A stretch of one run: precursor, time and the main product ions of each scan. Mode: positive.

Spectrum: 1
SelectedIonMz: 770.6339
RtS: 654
peaks:
  158.960: 21
  226.950: 100
  362.925: 62
  430.912: 41
  474.379: 28
  498.901: 43
  634.882: 22
  668.507: 47
  702.859: 41
  752.605: 63

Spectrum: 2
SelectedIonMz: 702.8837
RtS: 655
peaks:
  158.964: 48
  226.950: 62
  227.949: 15
  271.080: 12
  362.927: 30
  430.911: 100
  498.906: 19
  551.341: 12
  566.888: 12
  700.486: 17

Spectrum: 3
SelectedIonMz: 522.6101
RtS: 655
peaks:
  184.887: 18
  270.294: 20
  401.934: 21
  435.362: 19
  455.311: 100
  456.304: 22
  471.213: 18
  498.600: 22
  520.319: 18
  520.375: 27

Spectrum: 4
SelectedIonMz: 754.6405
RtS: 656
peaks:
  474.378: 44
  480.365: 17
  498.371: 65
  709.379: 29
  710.383: 48
  711.382: 99
  712.374: 57
  736.606: 100
  737.607: 53
  738.617: 25

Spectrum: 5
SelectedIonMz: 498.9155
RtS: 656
peaks:
  158.963: 20
  226.951: 65
  228.960: 13
  294.941: 11
  296.965: 8
  362.926: 11
  455.312: 100
  456.312: 36
  497.305: 14
  497.376: 9

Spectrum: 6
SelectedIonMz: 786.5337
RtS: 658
peaks:
  158.964: 38
  226.951: 100
  272.165: 34
  282.164: 34
  300.160: 49
  318.169: 43
  346.166: 74
  515.887: 35
  727.488: 43
  728.484: 38

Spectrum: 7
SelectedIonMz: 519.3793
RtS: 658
peaks:
  107.972: 31
  113.064: 30
  226.953: 31
  325.875: 29
  408.243: 57
  455.318: 100
  516.413: 29
  517.333: 35
  517.375: 52
  517.475: 26

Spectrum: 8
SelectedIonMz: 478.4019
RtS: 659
peaks:
  149.021: 49
  150.131: 36
  177.115: 30
  401.343: 33
  441.301: 100
  460.274: 30
  475.270: 29
  475.305: 54
  476.292: 29
  476.807: 36

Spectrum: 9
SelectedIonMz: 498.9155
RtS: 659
peaks:
  158.965: 16
  181.048: 9
  226.951: 72
  362.928: 16
  455.311: 100
  456.314: 19
  463.294: 8
  463.799: 9
  496.348: 11
  497.349: 9

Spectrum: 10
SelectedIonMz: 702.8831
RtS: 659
peaks:
  158.964: 21
  226.950: 81
  271.075: 25
  320.155: 26
  325.049: 18
  362.923: 38
  430.913: 56
  528.327: 24
  641.463: 21
  700.472: 100

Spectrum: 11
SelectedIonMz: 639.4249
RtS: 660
peaks:
  132.989: 49
  226.948: 86
  283.265: 100
  295.934: 50
  365.099: 60
  405.300: 52
  569.312: 54
  578.618: 51
  629.455: 55
  637.437: 70

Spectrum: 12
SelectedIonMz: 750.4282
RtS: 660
peaks:
  226.952: 13
  498.378: 26
  693.349: 23
  709.377: 100
  710.377: 21
  711.378: 42
  712.380: 15
  736.605: 50
  737.617: 21
  746.833: 18

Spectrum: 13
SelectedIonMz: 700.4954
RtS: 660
peaks:
  158.964: 31
  226.953: 100
  256.130: 29
  302.136: 29
  362.927: 59
  416.196: 28
  430.914: 74
  528.329: 26
  566.886: 56
  640.451: 56

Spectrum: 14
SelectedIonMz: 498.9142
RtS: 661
peaks:
  153.058: 14
  158.968: 17
  181.050: 40
  199.061: 15
  226.952: 100
  362.926: 13
  455.314: 66
  456.319: 39
  496.333: 15
  496.831: 17

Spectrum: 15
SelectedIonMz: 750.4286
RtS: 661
peaks:
  226.951: 31
  257.098: 32
  480.371: 18
  498.377: 35
  683.428: 22
  709.380: 100
  710.381: 78
  711.379: 48
  736.606: 91
  737.614: 40

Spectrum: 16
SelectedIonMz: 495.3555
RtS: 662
peaks:
  133.101: 11
  158.962: 12
  181.049: 17
  226.949: 66
  255.124: 12
  362.932: 17
  455.310: 100
  456.313: 38
  457.316: 21
  493.311: 13

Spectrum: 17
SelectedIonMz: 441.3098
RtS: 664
peaks:
  161.082: 10
  171.996: 8
  245.061: 9
  271.148: 8
  304.971: 9
  423.924: 11
  438.234: 26
  438.503: 100
  439.236: 11
  439.505: 96

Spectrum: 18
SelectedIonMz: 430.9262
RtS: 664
peaks:
  127.147: 9
  149.022: 44
  158.962: 23
  226.951: 100
  307.196: 10
  362.936: 9
  428.744: 9
  429.193: 9
  429.316: 37
  429.416: 14

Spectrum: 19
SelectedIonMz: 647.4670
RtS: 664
peaks:
  158.962: 44
  171.011: 31
  270.896: 31
  362.932: 47
  395.208: 32
  479.203: 39
  535.328: 100
  536.322: 32
  645.432: 39
  645.492: 33

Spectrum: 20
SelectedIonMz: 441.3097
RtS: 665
peaks:
  127.033: 12
  275.112: 11
  329.189: 12
  342.323: 13
  438.233: 14
  438.505: 100
  438.741: 12
  439.239: 13
  439.342: 12
  439.504: 67

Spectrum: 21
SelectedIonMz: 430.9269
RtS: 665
peaks:
  149.022: 19
  158.960: 17
  159.971: 6
  226.951: 100
  252.878: 7
  293.171: 7
  311.295: 11
  415.247: 6
  429.320: 8
  429.374: 9

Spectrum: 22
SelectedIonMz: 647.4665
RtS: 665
peaks:
  147.002: 46
  158.962: 82
  170.961: 48
  226.953: 100
  243.943: 62
  423.201: 49
  445.856: 45
  535.327: 86
  536.316: 58
  645.506: 68

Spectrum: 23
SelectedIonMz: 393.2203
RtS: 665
peaks:
  158.965: 44
  184.887: 53
  187.007: 47
  226.948: 100
  241.074: 67
  257.077: 68
  304.958: 52
  337.897: 58
  350.982: 48
  391.222: 43

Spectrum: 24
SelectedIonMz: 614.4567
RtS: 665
peaks:
  226.950: 22
  352.920: 22
  390.196: 27
  446.255: 22
  502.314: 100
  503.312: 83
  504.316: 24
  611.301: 25
  611.408: 31
  611.909: 27

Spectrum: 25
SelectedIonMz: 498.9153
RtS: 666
peaks:
  158.964: 18
  226.952: 100
  227.955: 16
  265.956: 12
  294.935: 15
  362.926: 25
  455.312: 46
  456.314: 15
  457.333: 14
  496.337: 19

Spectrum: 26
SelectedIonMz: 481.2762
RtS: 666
peaks:
  111.043: 13
  148.949: 13
  149.021: 14
  200.952: 13
  226.959: 14
  293.174: 14
  312.117: 15
  441.297: 100
  442.302: 38
  479.305: 14

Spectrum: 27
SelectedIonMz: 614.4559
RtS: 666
peaks:
  341.028: 14
  372.170: 17
  390.189: 26
  391.191: 34
  502.311: 100
  503.316: 18
  504.331: 23
  598.023: 15
  611.349: 26
  611.927: 17

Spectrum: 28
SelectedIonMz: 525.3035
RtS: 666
peaks:
  184.896: 28
  270.310: 29
  357.153: 29
  390.907: 31
  455.311: 68
  456.312: 39
  458.960: 34
  522.595: 100
  523.270: 51
  523.597: 79

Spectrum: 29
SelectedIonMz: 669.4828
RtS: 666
peaks:
  226.951: 81
  283.262: 35
  362.925: 72
  430.908: 35
  498.893: 34
  634.403: 31
  666.667: 43
  667.403: 100
  667.553: 47
  667.887: 33

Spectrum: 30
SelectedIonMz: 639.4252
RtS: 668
peaks:
  204.136: 70
  226.950: 73
  274.224: 44
  283.263: 46
  350.199: 66
  363.930: 41
  430.919: 53
  553.303: 41
  569.317: 90
  637.520: 100

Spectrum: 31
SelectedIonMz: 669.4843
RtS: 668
peaks:
  173.146: 21
  226.950: 63
  232.988: 26
  265.969: 21
  311.293: 56
  312.300: 23
  463.221: 22
  582.901: 21
  667.403: 100
  667.549: 35

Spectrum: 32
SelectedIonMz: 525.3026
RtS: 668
peaks:
  175.008: 21
  185.895: 22
  202.935: 24
  265.962: 21
  325.066: 30
  389.209: 24
  439.170: 26
  455.311: 93
  522.598: 100
  523.597: 53

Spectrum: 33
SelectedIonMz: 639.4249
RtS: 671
peaks:
  90.979: 45
  150.019: 43
  257.096: 51
  265.958: 69
  283.264: 78
  298.920: 47
  311.294: 63
  362.925: 53
  569.318: 100
  637.552: 46

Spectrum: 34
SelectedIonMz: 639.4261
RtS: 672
peaks:
  162.051: 85
  239.088: 81
  255.239: 81
  312.331: 83
  362.933: 100
  394.235: 95
  576.672: 81
  606.898: 89
  621.621: 95
  637.366: 80

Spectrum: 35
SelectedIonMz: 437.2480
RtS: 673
peaks:
  149.026: 67
  176.068: 64
  232.105: 75
  300.971: 80
  327.216: 64
  371.165: 94
  374.274: 70
  429.234: 72
  434.288: 100
  435.294: 70

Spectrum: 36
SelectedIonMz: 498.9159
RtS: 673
peaks:
  158.964: 16
  226.950: 100
  294.939: 12
  362.923: 11
  430.912: 10
  455.313: 19
  456.322: 10
  456.363: 9
  496.557: 9
  497.267: 9

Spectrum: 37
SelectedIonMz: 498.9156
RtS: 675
peaks:
  158.963: 43
  226.952: 100
  228.949: 15
  265.962: 14
  294.938: 15
  362.929: 30
  455.320: 16
  456.310: 13
  497.315: 22
  497.357: 28

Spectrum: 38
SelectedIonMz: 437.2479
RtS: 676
peaks:
  128.159: 61
  150.029: 43
  158.963: 69
  237.082: 48
  371.167: 93
  373.128: 42
  426.817: 42
  434.289: 64
  435.296: 100
  435.362: 56

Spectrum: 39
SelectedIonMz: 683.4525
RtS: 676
peaks:
  226.953: 55
  286.038: 37
  305.127: 45
  362.939: 35
  411.154: 35
  430.922: 44
  613.335: 100
  681.375: 54
  681.420: 61
  681.904: 35

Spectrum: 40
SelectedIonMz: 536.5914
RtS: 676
peaks:
  187.156: 38
  220.839: 33
  226.950: 54
  265.963: 63
  284.291: 97
  308.820: 36
  336.925: 45
  469.321: 100
  533.366: 60
  534.547: 33

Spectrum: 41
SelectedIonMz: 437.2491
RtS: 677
peaks:
  317.207: 48
  371.161: 100
  378.320: 47
  399.273: 66
  415.281: 48
  432.774: 51
  434.287: 71
  435.215: 56
  435.254: 64
  435.296: 90

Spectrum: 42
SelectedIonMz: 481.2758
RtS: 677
peaks:
  107.090: 18
  115.115: 16
  233.228: 16
  243.937: 14
  310.178: 14
  441.300: 100
  443.308: 16
  478.686: 14
  479.174: 19
  479.330: 24

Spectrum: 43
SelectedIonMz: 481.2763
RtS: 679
peaks:
  185.112: 12
  226.960: 14
  243.942: 12
  441.295: 100
  441.765: 13
  442.299: 61
  462.540: 12
  478.242: 14
  479.248: 19
  479.409: 12

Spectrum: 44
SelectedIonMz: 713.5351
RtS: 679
peaks:
  158.962: 61
  214.191: 72
  271.073: 99
  277.122: 67
  283.268: 62
  367.132: 63
  498.827: 59
  711.424: 100
  711.440: 82
  711.511: 63

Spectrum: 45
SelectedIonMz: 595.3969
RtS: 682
peaks:
  158.964: 75
  226.953: 62
  294.936: 37
  457.831: 47
  506.578: 51
  525.284: 100
  526.298: 82
  570.381: 38
  593.335: 41
  593.364: 46

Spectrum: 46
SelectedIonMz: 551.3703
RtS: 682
peaks:
  131.164: 33
  243.940: 37
  254.283: 31
  351.161: 35
  401.180: 33
  481.264: 100
  482.262: 40
  501.952: 32
  519.333: 31
  541.330: 36

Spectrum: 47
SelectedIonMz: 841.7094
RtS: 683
peaks:
  158.962: 16
  226.951: 100
  291.190: 15
  362.926: 14
  430.914: 17
  566.886: 22
  585.438: 12
  634.862: 13
  702.861: 15
  839.764: 14

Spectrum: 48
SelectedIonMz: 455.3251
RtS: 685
peaks:
  321.985: 37
  338.892: 36
  352.284: 40
  385.167: 40
  413.261: 49
  452.517: 100
  453.242: 67
  453.292: 76
  453.366: 47
  453.522: 74

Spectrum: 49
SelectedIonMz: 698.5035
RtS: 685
peaks:
  158.960: 15
  226.951: 100
  301.288: 16
  362.921: 42
  422.887: 16
  430.912: 35
  459.322: 19
  566.892: 31
  688.147: 16
  696.441: 18

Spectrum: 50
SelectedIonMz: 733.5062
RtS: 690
peaks:
  122.096: 28
  158.963: 63
  226.950: 100
  289.197: 29
  430.907: 90
  529.207: 29
  621.359: 28
  673.491: 28
  698.994: 28
  731.418: 31

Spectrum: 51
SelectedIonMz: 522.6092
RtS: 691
peaks:
  148.109: 86
  155.065: 92
  158.965: 88
  162.944: 93
  388.855: 100
  455.326: 98
  456.312: 88
  458.841: 90
  501.319: 100
  520.310: 85

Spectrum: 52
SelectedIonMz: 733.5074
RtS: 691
peaks:
  226.952: 100
  279.088: 82
  362.933: 56
  430.916: 56
  498.898: 50
  561.341: 85
  617.420: 63
  621.358: 66
  731.434: 70
  731.520: 57

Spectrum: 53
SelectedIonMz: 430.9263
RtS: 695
peaks:
  149.019: 10
  158.968: 9
  161.022: 10
  226.773: 10
  226.951: 100
  227.959: 12
  362.922: 9
  429.167: 14
  429.245: 12
  429.312: 21

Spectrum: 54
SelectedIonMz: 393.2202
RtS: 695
peaks:
  149.026: 55
  158.966: 100
  171.097: 45
  180.099: 62
  189.086: 63
  202.102: 49
  209.038: 48
  226.954: 63
  235.122: 56
  320.141: 57

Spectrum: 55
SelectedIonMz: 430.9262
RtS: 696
peaks:
  102.916: 7
  158.962: 12
  184.898: 7
  226.951: 100
  227.959: 9
  311.292: 9
  412.330: 8
  429.262: 7
  429.316: 28
  429.372: 9

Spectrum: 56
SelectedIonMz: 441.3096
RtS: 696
peaks:
  99.043: 42
  122.093: 47
  184.887: 44
  299.171: 75
  315.161: 44
  371.171: 55
  438.238: 73
  438.500: 68
  439.243: 100
  439.376: 58

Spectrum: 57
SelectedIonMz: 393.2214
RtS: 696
peaks:
  98.035: 51
  137.056: 36
  156.060: 37
  158.961: 100
  179.096: 42
  226.950: 73
  257.074: 35
  265.972: 36
  351.679: 39
  355.144: 35

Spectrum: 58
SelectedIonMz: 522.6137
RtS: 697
peaks:
  184.887: 62
  226.954: 56
  237.145: 47
  455.318: 66
  489.835: 49
  519.408: 100
  519.558: 67
  520.282: 46
  520.345: 72
  520.407: 65

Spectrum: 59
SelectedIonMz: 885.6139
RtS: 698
peaks:
  158.963: 10
  226.952: 26
  270.975: 11
  441.295: 12
  547.269: 54
  606.281: 60
  607.286: 100
  608.290: 58
  609.288: 12
  883.767: 10

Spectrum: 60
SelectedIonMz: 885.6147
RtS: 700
peaks:
  226.952: 22
  362.923: 9
  533.258: 14
  534.256: 13
  547.269: 39
  548.273: 24
  606.284: 55
  607.289: 100
  608.291: 45
  609.299: 14

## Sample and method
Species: Cyanobacteria
Mass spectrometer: maXis
Preparation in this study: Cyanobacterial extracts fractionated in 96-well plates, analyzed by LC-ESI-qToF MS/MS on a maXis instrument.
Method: LC-ESI-qToF MS/MS, maXis
Title: Cyanobacteria
